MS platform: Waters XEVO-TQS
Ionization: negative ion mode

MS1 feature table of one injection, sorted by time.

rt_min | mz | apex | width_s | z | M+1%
3.05 | 283.400 | 1.2e6 | 32 | - | -
3.05 | 156.839 | 9.9e5 | 29 | - | -
3.09 | 200.883 | 3.3e6 | 40 | - | -
3.09 | 157.159 | 7.7e5 | 26 | - | -
3.14 | 128.094 | 1.4e6 | 21 | - | -
3.14 | 135.584 | 1.2e6 | 37 | - | -
3.18 | 120.860 | 4.1e6 | 13 | - | -
3.18 | 120.796 | 4.0e6 | 11 | - | -
3.18 | 164.457 | 3.8e6 | 18 | - | -
3.18 | 121.116 | 3.6e6 | 18 | - | -
3.18 | 121.244 | 3.6e6 | 13 | - | -
3.18 | 165.929 | 2.1e6 | 8 | - | -
3.18 | 168.746 | 5.6e5 | 13 | - | -
3.22 | 120.540 | 2.3e6 | 13 | - | -
3.22 | 165.417 | 2.3e6 | 13 | - | -
3.22 | 135.841 | 8.8e5 | 34 | - | -
3.27 | 136.161 | 1.4e6 | 53 | - | -
3.27 | 267.140 | 1.0e6 | 26 | - | -
3.27 | 119.195 | 9.4e5 | 32 | - | -
3.31 | 255.105 | 1.3e6 | 24 | - | -
3.31 | 283.720 | 9.5e5 | 18 | - | -
3.36 | 196.914 | 1.3e6 | 24 | - | -
3.36 | 186.927 | 1.2e6 | 21 | - | -
3.36 | 195.058 | 1.1e6 | 18 | - | -
3.36 | 203.572 | 1.1e6 | 24 | - | -
3.36 | 119.259 | 8.8e5 | 26 | - | -
3.40 | 169.002 | 9.8e5 | 32 | - | -
3.40 | 155.238 | 9.1e5 | 18 | - | -
3.40 | 179.181 | 8.2e5 | 24 | - | -
3.44 | 283.336 | 1.3e6 | 47 | - | -
3.44 | 166.954 | 1.1e6 | 24 | - | -
3.44 | 169.194 | 1.1e6 | 24 | - | -
3.44 | 255.489 | 9.9e5 | 29 | - | -
3.44 | 178.797 | 9.2e5 | 34 | - | -
3.44 | 59.847 | 8.6e5 | 26 | - | -
3.44 | 196.786 | 8.1e5 | 34 | - | -
3.49 | 196.978 | 1.5e6 | 29 | - | -
3.49 | 178.925 | 1.2e6 | 29 | - | -
3.49 | 255.169 | 1.2e6 | 37 | - | -
3.49 | 214.839 | 1.0e6 | 18 | - | -
3.49 | 135.712 | 9.8e5 | 29 | - | -
3.49 | 283.208 | 9.6e5 | 24 | - | -
3.49 | 118.811 | 7.2e5 | 24 | - | -
3.53 | 61.448 | 1.8e6 | 18 | - | -
3.53 | 255.233 | 1.3e6 | 53 | - | -
3.53 | 254.785 | 1.2e6 | 40 | - | -
3.53 | 118.747 | 1.1e6 | 103 | - | -
3.53 | 136.033 | 1.1e6 | 45 | - | -
3.53 | 125.917 | 1.0e6 | 26 | - | -
3.53 | 155.174 | 9.3e5 | 18 | - | -
3.53 | 203.380 | 7.9e5 | 34 | - | -
3.58 | 172.523 | 1.9e6 | 29 | - | -
3.58 | 154.982 | 1.8e6 | 37 | - | -
3.58 | 197.106 | 1.7e6 | 24 | - | -
3.58 | 202.932 | 1.2e6 | 58 | - | -
3.58 | 172.459 | 1.0e6 | 18 | - | -
3.58 | 203.252 | 1.0e6 | 24 | - | -
3.58 | 205.685 | 8.5e5 | 18 | - | -
3.62 | 165.289 | 2.2e6 | 32 | - | -
3.62 | 172.843 | 2.0e6 | 26 | - | -
3.62 | 214.903 | 1.0e6 | 18 | - | -
3.66 | 345.941 | 1.2e6 | 34 | - | -
3.66 | 205.941 | 1.1e6 | 47 | - | -
3.71 | 118.875 | 1.4e6 | 37 | - | -
3.71 | 119.003 | 1.3e6 | 61 | - | -
3.71 | 255.361 | 8.6e5 | 40 | - | -
3.75 | 164.713 | 3.1e6 | 11 | - | -
3.75 | 120.924 | 2.4e6 | 18 | - | -
3.75 | 346.261 | 2.3e6 | 18 | - | -
3.75 | 121.308 | 1.1e6 | 13 | - | -
3.75 | 202.996 | 8.8e5 | 21 | - | -
3.75 | 243.262 | 7.4e5 | 16 | - | -
3.80 | 117.083 | 2.9e6 | 16 | - | -
3.80 | 254.913 | 1.4e6 | 21 | - | -
3.80 | 345.749 | 1.2e6 | 37 | - | -
3.80 | 135.776 | 1.1e6 | 21 | - | -
3.80 | 345.685 | 1.0e6 | 24 | - | -
3.80 | 121.180 | 1.0e6 | 18 | - | -
3.80 | 118.683 | 8.4e5 | 55 | - | -
3.84 | 195.058 | 4.3e6 | 11 | - | -
3.84 | 194.545 | 3.0e6 | 18 | - | -
3.84 | 175.020 | 3.0e6 | 13 | - | -
3.84 | 195.250 | 2.8e6 | 18 | - | -
3.84 | 236.476 | 2.0e6 | 16 | - | -
3.84 | 255.041 | 1.7e6 | 55 | - | -
3.84 | 194.417 | 1.5e6 | 18 | - | -
3.84 | 255.297 | 1.4e6 | 69 | - | -
3.84 | 95.252 | 1.2e6 | 16 | - | -
3.84 | 159.143 | 9.2e5 | 16 | - | -
3.88 | 240.573 | 4.2e6 | 21 | - | -
3.88 | 240.509 | 3.5e6 | 26 | - | -
3.88 | 239.805 | 2.8e6 | 13 | - | -
3.88 | 239.165 | 2.7e6 | 34 | - | -
3.88 | 237.437 | 2.6e6 | 16 | - | -
3.88 | 239.613 | 2.6e6 | 26 | - | -
3.88 | 239.869 | 2.4e6 | 13 | - | -
3.88 | 239.933 | 2.3e6 | 13 | - | -
3.88 | 239.741 | 2.2e6 | 26 | - | -
3.88 | 242.942 | 2.1e6 | 34 | - | -
3.88 | 238.141 | 2.0e6 | 32 | - | -
3.88 | 242.878 | 1.8e6 | 21 | - | -
3.88 | 242.686 | 1.8e6 | 37 | - | -
3.88 | 239.677 | 1.7e6 | 34 | - | -
3.88 | 239.229 | 1.6e6 | 21 | - | -
3.88 | 162.729 | 1.5e6 | 32 | - | -
3.88 | 160.424 | 1.5e6 | 26 | - | -
3.88 | 237.181 | 1.3e6 | 53 | - | -
3.88 | 346.133 | 1.3e6 | 26 | - | -
3.88 | 163.113 | 1.3e6 | 21 | - | -
3.88 | 135.905 | 1.2e6 | 34 | - | -
3.88 | 234.364 | 1.2e6 | 29 | - | -
3.88 | 162.985 | 1.2e6 | 24 | - | -
3.88 | 157.031 | 1.1e6 | 18 | - | -
3.88 | 158.887 | 1.0e6 | 24 | - | -
3.88 | 162.665 | 9.4e5 | 18 | - | -
3.88 | 239.357 | 9.3e5 | 29 | - | -
3.88 | 202.868 | 8.0e5 | 40 | - | -
3.88 | 345.813 | 7.4e5 | 26 | - | -
3.93 | 240.701 | 3.9e6 | 26 | - | -
3.93 | 237.693 | 3.7e6 | 21 | - | -
3.93 | 240.765 | 3.6e6 | 29 | - | -
3.93 | 241.150 | 3.5e6 | 16 | - | -
3.93 | 240.958 | 3.5e6 | 40 | - | -
3.93 | 237.565 | 3.3e6 | 13 | - | -
3.93 | 237.821 | 3.3e6 | 29 | - | -
3.93 | 238.589 | 3.1e6 | 16 | - | -
3.93 | 241.086 | 3.1e6 | 34 | - | -
3.93 | 234.620 | 2.9e6 | 16 | - | -
3.93 | 235.004 | 2.8e6 | 8 | - | -
3.93 | 235.068 | 2.8e6 | 24 | - | -
3.93 | 234.748 | 2.7e6 | 16 | - | -
3.93 | 237.885 | 2.7e6 | 16 | - | -
3.93 | 243.006 | 2.6e6 | 29 | - | -
3.93 | 234.812 | 2.6e6 | 16 | - | -
3.93 | 237.949 | 2.6e6 | 34 | - | -
3.93 | 237.629 | 2.5e6 | 11 | - | -
3.93 | 236.861 | 2.5e6 | 13 | - | -
3.93 | 239.421 | 2.4e6 | 18 | - | -
3.93 | 236.732 | 2.4e6 | 18 | - | -
3.93 | 236.540 | 2.4e6 | 21 | - | -
3.93 | 242.750 | 2.2e6 | 16 | - | -
3.93 | 242.814 | 2.0e6 | 26 | - | -
3.93 | 237.309 | 2.0e6 | 13 | - | -
3.93 | 237.053 | 1.8e6 | 34 | - | -
3.93 | 237.373 | 1.7e6 | 13 | - | -
3.93 | 237.245 | 1.7e6 | 18 | - | -
3.93 | 235.132 | 1.7e6 | 26 | - | -
3.93 | 238.525 | 1.6e6 | 42 | - | -
3.93 | 236.412 | 1.6e6 | 26 | - | -
3.93 | 236.604 | 1.6e6 | 21 | - | -
3.93 | 237.501 | 1.5e6 | 32 | - | -
3.93 | 242.494 | 1.5e6 | 24 | - | -
3.93 | 242.366 | 1.4e6 | 11 | - | -
3.93 | 159.656 | 1.1e6 | 26 | - | -
3.93 | 120.988 | 1.1e6 | 21 | - | -
3.93 | 161.064 | 1.1e6 | 26 | - | -
3.93 | 242.430 | 1.0e6 | 40 | - | -
3.93 | 135.969 | 8.9e5 | 29 | - | -
3.93 | 158.503 | 8.4e5 | 11 | - | -
3.97 | 238.653 | 4.1e6 | 24 | - | -
3.97 | 241.022 | 3.6e6 | 21 | - | -
3.97 | 238.461 | 3.4e6 | 26 | - | -
3.97 | 238.845 | 3.2e6 | 26 | - | -
3.97 | 238.781 | 3.2e6 | 26 | - | -
3.97 | 240.445 | 3.1e6 | 26 | - | -
3.97 | 194.481 | 3.0e6 | 18 | - | -
3.97 | 241.214 | 2.7e6 | 16 | - | -
3.97 | 234.492 | 2.6e6 | 24 | - | -
3.97 | 234.940 | 2.6e6 | 18 | - | -
3.97 | 240.317 | 2.5e6 | 24 | - | -
3.97 | 239.293 | 2.5e6 | 24 | - | -
3.97 | 238.717 | 2.5e6 | 26 | - | -
3.97 | 234.684 | 2.4e6 | 21 | - | -
3.97 | 236.797 | 2.3e6 | 34 | - | -
3.97 | 240.061 | 2.1e6 | 24 | - | -
3.97 | 238.333 | 2.0e6 | 24 | - | -
3.97 | 240.189 | 2.0e6 | 13 | - | -
3.97 | 236.989 | 1.9e6 | 42 | - | -
3.97 | 242.558 | 1.9e6 | 29 | - | -
3.97 | 238.397 | 1.7e6 | 24 | - | -
3.97 | 160.552 | 1.4e6 | 29 | - | -
3.97 | 197.170 | 1.4e6 | 26 | - | -
3.97 | 204.020 | 1.3e6 | 18 | - | -
3.97 | 157.159 | 1.0e6 | 34 | - | -
4.01 | 237.757 | 3.2e6 | 29 | - | -
4.01 | 197.106 | 2.2e6 | 13 | - | -
4.01 | 234.876 | 2.0e6 | 45 | - | -
4.01 | 236.668 | 2.0e6 | 34 | - | -
4.01 | 237.117 | 1.9e6 | 37 | - | -
4.01 | 161.000 | 1.7e6 | 11 | - | -
4.01 | 157.095 | 1.5e6 | 45 | - | -
4.01 | 160.744 | 1.5e6 | 32 | - | -
4.01 | 156.967 | 1.4e6 | 26 | - | -
4.01 | 123.933 | 1.4e6 | 26 | - | -
4.01 | 205.749 | 1.3e6 | 16 | - | -
4.01 | 160.616 | 1.2e6 | 13 | - | -
4.01 | 117.275 | 1.2e6 | 63 | - | -
4.01 | 160.872 | 1.2e6 | 21 | - | -
4.01 | 162.600 | 1.2e6 | 18 | - | -
4.01 | 204.148 | 7.5e5 | 37 | - | -
4.06 | 234.556 | 2.2e6 | 29 | - | -
4.06 | 162.793 | 1.7e6 | 34 | - | -
4.06 | 243.134 | 1.5e6 | 26 | - | -
4.06 | 160.680 | 1.2e6 | 26 | - | -
4.06 | 238.269 | 1.1e6 | 47 | - | -
4.06 | 345.621 | 9.5e5 | 18 | - | -
4.06 | 255.361 | 8.9e5 | 37 | - | -
4.10 | 239.101 | 3.7e6 | 26 | - | -
4.10 | 240.253 | 2.0e6 | 32 | - | -
4.10 | 123.741 | 1.6e6 | 13 | - | -
4.10 | 242.622 | 1.6e6 | 29 | - | -
4.10 | 283.015 | 1.3e6 | 16 | - | -
4.10 | 275.142 | 1.0e6 | 32 | - | -
4.10 | 197.298 | 8.2e5 | 21 | - | -
4.10 | 196.082 | 6.8e5 | 21 | - | -
4.15 | 238.077 | 2.5e6 | 24 | - | -
4.15 | 169.194 | 1.7e6 | 18 | - | -
4.15 | 156.903 | 1.3e6 | 24 | - | -
4.15 | 205.877 | 1.2e6 | 18 | - | -
4.15 | 96.916 | 1.1e6 | 42 | - | -
4.15 | 241.406 | 6.7e5 | 26 | - | -
4.19 | 238.013 | 2.0e6 | 26 | - | -
4.19 | 173.356 | 1.3e6 | 82 | - | -
4.19 | 255.169 | 1.2e6 | 29 | - | -
4.19 | 292.682 | 1.1e6 | 18 | - | -
4.23 | 173.100 | 2.9e6 | 47 | - | -
4.23 | 234.812 | 2.3e6 | 13 | - | -
4.23 | 216.439 | 2.2e6 | 18 | - | -
4.23 | 254.849 | 1.8e6 | 69 | - | -
4.23 | 238.205 | 1.6e6 | 37 | - | -
4.23 | 154.598 | 1.5e6 | 42 | - | -
4.23 | 200.563 | 1.4e6 | 45 | - | -
4.23 | 293.002 | 8.0e5 | 18 | - | -
4.23 | 124.125 | 7.6e5 | 21 | - | -
4.28 | 282.887 | 1.4e6 | 26 | - | -
4.28 | 118.939 | 1.2e6 | 66 | - | -
4.32 | 283.336 | 2.2e6 | 11 | - | -
4.32 | 196.594 | 1.2e6 | 66 | - | -
4.32 | 174.956 | 9.8e5 | 29 | - | -
4.37 | 95.124 | 2.9e6 | 21 | - | -
4.37 | 173.228 | 2.8e6 | 13 | - | -
4.37 | 155.110 | 1.7e6 | 42 | - | -
4.37 | 116.378 | 1.1e6 | 21 | - | -
4.37 | 178.925 | 9.5e5 | 26 | - | -
4.37 | 126.109 | 8.3e5 | 26 | - | -
4.37 | 160.936 | 7.9e5 | 45 | - | -
4.37 | 274.822 | 7.3e5 | 24 | - | -
4.41 | 172.651 | 3.8e6 | 21 | - | -
4.41 | 172.907 | 3.7e6 | 34 | - | -
4.41 | 95.316 | 1.8e6 | 37 | - | -
4.41 | 237.501 | 1.2e6 | 26 | - | -
4.41 | 255.105 | 1.1e6 | 37 | - | -
4.41 | 94.419 | 1.1e6 | 29 | - | -
4.41 | 156.967 | 9.4e5 | 16 | - | -
4.45 | 116.570 | 2.5e6 | 24 | - | -
4.45 | 165.097 | 2.4e6 | 21 | - | -
4.45 | 165.161 | 1.6e6 | 24 | - | -
4.45 | 156.775 | 1.5e6 | 24 | - | -
4.45 | 124.061 | 1.3e6 | 16 | - | -
4.45 | 254.913 | 1.0e6 | 40 | - | -
4.50 | 196.466 | 1.8e6 | 13 | - | -
4.50 | 160.808 | 1.8e6 | 16 | - | -
4.50 | 141.346 | 1.0e6 | 29 | - | -
4.50 | 114.394 | 8.1e5 | 29 | - | -
4.50 | 315.342 | 6.8e5 | 13 | - | -
4.50 | 214.967 | 6.0e5 | 47 | - | -
4.54 | 120.988 | 6.5e5 | 18 | - | -
4.59 | 154.982 | 2.0e6 | 42 | - | -
4.59 | 119.195 | 1.8e6 | 32 | - | -
4.59 | 312.590 | 1.5e6 | 26 | - | -
4.59 | 242.366 | 1.3e6 | 18 | - | -
4.59 | 236.540 | 1.3e6 | 18 | - | -
4.59 | 194.417 | 1.2e6 | 21 | - | -
4.59 | 195.250 | 1.2e6 | 24 | - | -
4.59 | 238.333 | 1.2e6 | 21 | - | -
4.59 | 175.276 | 1.2e6 | 34 | - | -
4.59 | 158.887 | 1.1e6 | 24 | - | -
4.63 | 166.698 | 1.8e6 | 26 | - | -
4.63 | 242.558 | 1.4e6 | 21 | - | -
4.63 | 239.805 | 7.5e5 | 24 | - | -
4.67 | 174.636 | 1.5e6 | 50 | - | -
4.67 | 237.181 | 9.8e5 | 16 | - | -
4.67 | 234.620 | 9.4e5 | 29 | - | -
4.67 | 233.148 | 9.0e5 | 34 | - | -
4.72 | 196.914 | 2.8e6 | 21 | - | -
4.72 | 94.547 | 2.1e6 | 34 | - | -
4.72 | 94.483 | 2.1e6 | 26 | - | -
4.72 | 196.978 | 1.6e6 | 26 | - | -
4.72 | 61.512 | 1.5e6 | 13 | - | -
4.72 | 196.658 | 1.2e6 | 76 | - | -
4.72 | 115.290 | 1.2e6 | 18 | - | -
4.72 | 118.811 | 1.0e6 | 45 | - | -
4.72 | 200.499 | 8.6e5 | 32 | - | -
4.72 | 238.205 | 4.8e5 | 21 | - | -
4.76 | 172.587 | 3.6e6 | 11 | - | -
4.76 | 172.715 | 3.0e6 | 103 | - | -
4.76 | 155.046 | 2.5e6 | 11 | - | -
4.76 | 197.042 | 1.6e6 | 16 | - | -
4.76 | 238.397 | 9.9e5 | 42 | - | -
4.76 | 60.232 | 8.8e5 | 29 | - | -
4.76 | 232.699 | 8.8e5 | 24 | - | -
4.76 | 119.387 | 8.3e5 | 18 | - | -
4.76 | 223.097 | 7.6e5 | 21 | - | -
4.76 | 248.895 | 7.3e5 | 24 | - | -
4.81 | 240.573 | 2.5e6 | 16 | - | -
4.81 | 154.662 | 2.1e6 | 18 | - | -
4.81 | 240.445 | 1.1e6 | 18 | - | -
4.81 | 167.082 | 9.9e5 | 45 | - | -
4.81 | 159.079 | 5.3e5 | 21 | - | -
4.85 | 194.994 | 3.0e6 | 24 | - | -
4.85 | 172.779 | 2.7e6 | 71 | - | -
4.85 | 283.272 | 1.9e6 | 21 | - | -
4.85 | 166.634 | 1.5e6 | 47 | - | -
4.85 | 166.570 | 1.5e6 | 29 | - | -
4.85 | 237.117 | 1.4e6 | 32 | - | -
4.85 | 172.395 | 1.4e6 | 63 | - | -
4.85 | 238.077 | 1.2e6 | 18 | - | -
4.85 | 242.686 | 1.0e6 | 24 | - | -
4.85 | 60.168 | 4.6e5 | 16 | - | -
4.89 | 172.459 | 2.6e6 | 34 | - | -
4.89 | 154.854 | 2.1e6 | 13 | - | -
4.89 | 140.706 | 1.3e6 | 18 | - | -
4.89 | 173.868 | 6.8e5 | 18 | - | -
4.94 | 94.867 | 3.3e6 | 16 | - | -
4.94 | 173.164 | 2.9e6 | 69 | - | -
4.94 | 94.803 | 2.6e6 | 45 | - | -
4.94 | 154.790 | 2.0e6 | 34 | - | -
4.94 | 201.267 | 1.9e6 | 13 | - | -
4.94 | 166.954 | 1.2e6 | 61 | - | -
4.94 | 239.165 | 9.1e5 | 21 | - | -
4.94 | 239.485 | 8.1e5 | 26 | - | -
4.98 | 172.523 | 3.0e6 | 42 | - | -
4.98 | 255.425 | 1.2e6 | 40 | - | -
4.98 | 159.015 | 1.2e6 | 53 | - | -
4.98 | 283.528 | 9.2e5 | 26 | - | -
4.98 | 166.442 | 8.2e5 | 37 | - | -
4.98 | 118.619 | 8.1e5 | 21 | - | -
5.03 | 95.059 | 3.6e6 | 42 | - | -
5.03 | 173.036 | 3.2e6 | 45 | - | -
5.03 | 135.841 | 1.7e6 | 18 | - | -
5.03 | 59.975 | 9.9e5 | 42 | - | -
5.03 | 123.997 | 9.1e5 | 37 | - | -
5.03 | 201.779 | 6.6e5 | 21 | - | -
5.07 | 172.971 | 3.5e6 | 42 | - | -
5.07 | 196.914 | 1.6e6 | 11 | - | -
5.07 | 282.951 | 1.4e6 | 29 | - | -
5.07 | 58.439 | 1.4e6 | 29 | - | -
5.07 | 255.105 | 1.2e6 | 47 | - | -
5.07 | 194.353 | 8.5e5 | 26 | - | -
5.07 | 254.913 | 5.5e5 | 24 | - | -
5.07 | 156.839 | 5.1e5 | 21 | - | -
5.11 | 166.506 | 1.5e6 | 58 | - | -
5.11 | 196.530 | 1.3e6 | 45 | - | -
5.11 | 282.823 | 1.0e6 | 113 | - | -
5.11 | 234.876 | 9.2e5 | 11 | - | -
5.11 | 292.874 | 7.5e5 | 16 | - | -
5.16 | 95.188 | 3.0e6 | 29 | - | -
5.16 | 236.732 | 1.4e6 | 32 | - | -
5.16 | 338.771 | 1.2e6 | 16 | - | -
5.16 | 283.015 | 1.2e6 | 55 | - | -
5.16 | 243.134 | 1.1e6 | 16 | - | -
5.16 | 234.556 | 1.0e6 | 16 | - | -
5.16 | 166.378 | 1.0e6 | 21 | - | -
5.16 | 157.159 | 6.5e5 | 32 | - | -
5.16 | 167.338 | 5.8e5 | 13 | - | -
5.20 | 94.739 | 3.6e6 | 16 | - | -
5.20 | 62.152 | 2.6e6 | 18 | - | -
5.20 | 116.442 | 1.5e6 | 32 | - | -
5.20 | 197.170 | 1.4e6 | 26 | - | -
5.20 | 160.872 | 9.4e5 | 29 | - | -
5.24 | 201.075 | 3.5e6 | 32 | - | -
5.24 | 173.292 | 2.3e6 | 18 | - | -
5.24 | 95.252 | 1.9e6 | 40 | - | -
5.24 | 196.850 | 1.7e6 | 21 | - | -
5.24 | 154.726 | 1.7e6 | 116 | - | -
5.24 | 196.722 | 1.4e6 | 32 | - | -
5.24 | 241.086 | 1.2e6 | 32 | - | -
5.24 | 241.150 | 1.2e6 | 26 | - | -
5.24 | 202.868 | 9.4e5 | 34 | - | -
5.24 | 123.613 | 9.4e5 | 24 | - | -
5.24 | 59.719 | 6.6e5 | 18 | - | -
5.24 | 283.464 | 6.2e5 | 21 | - | -
5.29 | 200.627 | 3.7e6 | 13 | - | -
5.29 | 166.762 | 1.3e6 | 92 | - | -
5.29 | 196.786 | 1.2e6 | 69 | - | -
5.29 | 202.996 | 1.2e6 | 47 | - | -
5.29 | 242.942 | 3.5e5 | 26 | - | -
5.33 | 201.203 | 3.3e6 | 24 | - | -
5.33 | 200.755 | 3.1e6 | 24 | - | -
5.33 | 201.267 | 3.0e6 | 37 | - | -
5.33 | 202.228 | 1.8e6 | 18 | - | -
5.33 | 167.210 | 1.4e6 | 21 | - | -
5.33 | 155.238 | 1.3e6 | 37 | - | -
5.33 | 202.804 | 1.1e6 | 18 | - | -
5.33 | 220.920 | 1.0e6 | 32 | - | -
5.33 | 255.361 | 9.8e5 | 37 | - | -
5.33 | 203.316 | 8.2e5 | 34 | - | -
5.33 | 203.252 | 8.2e5 | 40 | - | -
5.33 | 283.079 | 7.6e5 | 32 | - | -
5.33 | 325.265 | 5.2e5 | 34 | - | -
